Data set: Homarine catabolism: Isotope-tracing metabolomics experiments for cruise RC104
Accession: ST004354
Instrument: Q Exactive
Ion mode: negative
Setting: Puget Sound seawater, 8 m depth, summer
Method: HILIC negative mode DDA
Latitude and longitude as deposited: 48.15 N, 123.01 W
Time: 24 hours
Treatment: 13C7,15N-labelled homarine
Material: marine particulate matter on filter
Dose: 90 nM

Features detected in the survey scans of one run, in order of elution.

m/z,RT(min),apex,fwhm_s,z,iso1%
168.0269,12.32,2.5e5,25,-,-
149.0549,12.32,2.3e5,6,-,-
91.0289,12.32,2.0e5,11,-,-
132.0556,12.32,1.6e5,15,-,-
145.0510,12.32,1.4e5,10,-,-
202.0028,12.32,1.4e5,25,-,-
92.0241,12.32,1.1e5,11,-,-
214.0809,12.34,1.4e5,9,-,-
214.0480,12.34,1.2e5,17,-,-
146.0448,12.37,5.0e6,18,1,8
152.0587,12.37,1.5e6,18,-,-
151.0616,12.37,8.3e5,14,-,-
147.0419,12.37,6.2e5,18,1,20
102.0548,12.37,5.4e5,18,-,-
128.0342,12.37,4.1e5,18,1,8
150.0520,12.37,2.7e5,16,-,-
151.0553,12.37,2.5e5,18,-,-
107.0652,12.37,1.4e5,17,-,-
150.0583,12.37,1.4e5,18,-,-
62.9960,12.39,1.8e6,84,-,-
61.0008,12.39,1.1e5,7,-,-
317.0546,12.51,2.9e5,14,1,12
106.0398,12.73,1.5e6,5,1,4
109.0395,12.73,4.6e5,5,1,3
107.0351,12.73,4.5e5,5,1,4
83.0238,12.73,3.8e5,5,-,-
91.0289,12.73,2.6e5,5,-,-
132.0556,12.73,2.4e5,5,-,-
145.0509,12.73,1.4e5,4,-,-
92.0241,12.73,1.4e5,5,-,-
82.0285,12.73,1.1e5,5,-,-
132.0291,12.78,4.0e5,23,1,4
61.0005,12.84,1.2e5,10,-,-
117.0181,12.91,2.2e5,20,1,7
147.0289,13.06,1.6e5,32,-,-
214.0811,13.15,1.6e5,31,-,-
213.0716,13.15,1.1e5,214,-,-
212.0547,13.17,1.2e5,39,-,-
107.0351,13.19,3.4e5,9,-,-
132.0556,13.19,1.9e5,14,-,-
92.0241,13.19,1.2e5,9,-,-
61.0008,13.21,1.2e5,26,-,-
214.0810,13.29,1.4e5,16,-,-
61.9953,13.34,1.4e6,6,1,1
83.0238,13.39,3.3e5,10,-,-
61.9870,13.41,1.5e6,10,-,-
90.9701,13.43,1.7e6,171,-,-
62.9960,13.43,1.5e6,8,-,-
175.0240,13.43,2.9e5,20,1,6
103.0024,13.45,1.5e5,31,-,-
61.0005,13.45,1.3e5,14,-,-
61.9953,13.47,1.3e6,5,-,-
165.0184,13.49,4.1e5,19,-,-
214.0806,13.51,1.4e5,5,1,13
61.9959,13.55,1.9e5,24,-,-
214.0809,13.55,1.7e5,9,-,-
213.0744,13.57,2.6e5,214,-,-
162.9591,13.57,1.1e5,97,-,-
100.9843,13.62,1.6e5,200,-,-
61.9870,13.64,1.5e6,22,-,-
148.9609,13.66,1.3e5,113,1,15
214.0806,13.70,1.5e5,11,-,-
133.0131,13.72,7.6e5,26,1,10
137.0265,13.72,1.4e5,24,-,-
222.9144,13.90,2.2e5,110,-,-
214.0807,13.90,1.3e5,22,-,-
61.0005,13.96,1.2e5,14,-,-
156.9422,14.05,4.6e5,113,-,-
94.9793,14.09,1.1e6,466,-,-
145.0509,14.09,1.3e5,8,-,-
256.8903,14.27,1.3e5,103,-,-
61.9870,14.28,1.4e6,17,-,-
61.0005,14.28,1.3e5,8,-,-
90.9701,14.31,1.7e6,30,-,-
74.9925,14.35,1.5e5,13,-,-
61.9870,14.43,1.3e6,9,-,-
192.9093,14.48,1.2e5,7,-,-
97.9635,14.56,2.0e5,7,-,-
163.0614,14.56,1.4e5,5,-,-
61.9870,14.58,2.5e6,8,-,-
118.9409,14.58,5.8e5,58,-,-
96.9763,14.60,5.4e5,4,-,-
205.1593,14.60,1.3e5,223,-,-
65.0132,14.61,5.4e5,5,-,-
96.9407,14.61,4.2e5,4,-,-
66.0085,14.61,4.1e5,9,-,-
81.0445,14.61,3.2e5,29,-,-
107.0238,14.61,2.6e5,6,-,-
111.0552,14.61,2.5e5,5,-,-
96.9722,14.61,2.5e5,16,-,-
97.0470,14.61,2.1e5,9,-,-
97.0393,14.61,2.0e5,8,-,-
159.0667,14.61,1.6e5,9,-,-
93.0082,14.61,1.6e5,5,-,-
86.0234,14.61,1.4e5,16,-,-
90.0085,14.61,1.3e5,5,-,-
99.0187,14.61,1.3e5,6,-,-
97.2064,14.61,1.3e5,5,-,-
106.0398,14.63,5.1e6,3,1,5
83.0238,14.63,1.4e6,5,-,-
109.0395,14.63,1.3e6,4,-,-
107.0350,14.63,1.2e6,3,-,-
91.0289,14.63,7.0e5,3,-,-
145.0509,14.63,6.0e5,7,-,-
68.0129,14.63,5.7e5,7,-,-
132.0556,14.63,5.2e5,7,-,-
176.9967,14.63,5.2e5,7,-,-
136.0506,14.63,5.0e5,5,-,-
92.0241,14.63,4.6e5,5,-,-
148.0506,14.63,3.9e5,7,-,-
120.0555,14.63,3.0e5,7,-,-
105.0446,14.63,2.8e5,15,-,-
82.0398,14.63,2.6e5,9,-,-
82.0286,14.63,2.6e5,5,-,-
65.9972,14.63,2.5e5,9,-,-
134.0349,14.63,2.3e5,5,-,-
96.9737,14.63,2.3e5,17,-,-
121.0508,14.63,2.0e5,9,-,-
98.0234,14.63,2.0e5,5,-,-
124.0505,14.63,1.6e5,6,-,-
95.9509,14.65,1.3e5,6,-,-
61.1150,14.66,6.2e5,12,-,-
96.9436,14.66,4.5e5,9,-,-
314.8642,14.66,3.2e5,12,-,-
215.0737,14.66,2.7e5,175,-,-
98.9652,14.66,1.9e5,9,-,-
157.0149,14.66,1.1e5,135,-,-
61.9952,14.68,6.5e6,31,-,-
216.9089,14.68,1.2e6,23,-,-
97.9630,14.68,9.7e5,18,-,-
61.0008,14.68,5.8e5,14,-,-
96.9696,14.68,3.1e5,11,-,-
332.8377,14.68,1.4e5,15,-,-
194.9268,14.71,8.7e7,17,1,0
97.9581,14.71,4.9e6,17,-,-
61.0006,14.71,6.8e5,14,-,-
435.9199,14.71,3.9e5,16,-,-
213.0733,14.71,1.8e5,8,-,-
214.0797,14.71,1.8e5,60,-,-
136.9390,14.71,1.7e5,37,-,-
198.9268,14.71,1.4e5,10,-,-
95.9510,14.71,1.4e5,14,-,-
81.9519,14.71,1.3e5,18,-,-
80.9639,14.71,1.2e5,13,-,-
96.9588,14.73,6.1e8,17,1,0
292.8949,14.73,9.5e5,12,-,-
100.9588,14.73,2.3e5,16,-,-
198.9185,14.73,1.6e5,16,-,-
115.0752,14.73,1.4e5,19,-,-
294.8906,14.73,1.4e5,11,-,-
62.9961,14.74,5.3e6,32,-,-
195.9262,14.74,1.4e6,15,-,-
97.2057,14.74,1.2e6,10,-,-
96.7128,14.74,1.2e6,10,-,-
176.9161,14.74,1.1e6,18,-,-
79.9561,14.74,1.1e6,10,-,-
330.8418,14.74,5.9e5,19,-,-
232.8740,14.74,3.6e5,23,-,-
174.9366,14.74,1.7e5,29,-,-
141.0004,14.74,1.2e5,46,-,-
97.0475,14.75,4.1e5,5,-,-
213.0740,14.75,3.1e5,7,-,-
61.0361,14.75,2.8e5,7,-,-
84.0078,14.75,2.6e5,17,-,-
96.9706,14.75,2.2e5,20,-,-
214.0812,14.75,2.0e5,62,-,-
106.0398,14.77,2.5e6,5,-,-
109.0395,14.77,7.1e5,5,-,-
91.0289,14.77,4.3e5,5,-,-
97.0089,14.77,2.7e5,7,-,-
314.8768,14.77,2.4e5,16,-,-
194.2256,14.77,1.4e5,13,-,-
428.8088,14.77,1.3e5,17,-,-
123.0552,14.77,1.3e5,6,-,-
61.9871,14.78,2.3e6,12,-,-
96.9770,14.78,6.9e5,6,-,-
75.0075,14.78,2.2e5,19,-,-
96.9083,14.78,2.1e5,10,-,-
61.0169,14.78,1.8e5,10,-,-
216.8964,14.78,1.7e5,19,-,-
96.9443,14.79,3.1e5,19,-,-
97.0265,14.79,1.1e5,11,-,-
96.9416,14.81,7.0e5,6,-,-
83.0238,14.81,7.0e5,6,-,-
152.9166,14.81,6.3e5,32,-,-
98.9654,14.81,3.3e5,24,-,-
97.0475,14.82,2.1e5,5,-,-
88.9867,14.82,1.3e5,6,-,-
88.0392,14.82,1.3e5,23,-,-
61.0360,14.84,1.7e5,6,-,-
107.0350,14.88,7.8e5,6,-,-
61.9871,14.91,2.4e6,19,-,-
92.0241,14.91,1.8e5,6,-,-
61.0362,14.92,1.1e5,12,-,-
83.0238,14.94,8.3e5,4,-,-
61.0008,14.94,4.1e5,4,-,-
65.0133,14.94,3.0e5,4,-,-
82.0286,14.94,2.2e5,13,-,-
107.0239,14.94,1.5e5,7,-,-
110.0348,14.94,1.3e5,6,-,-
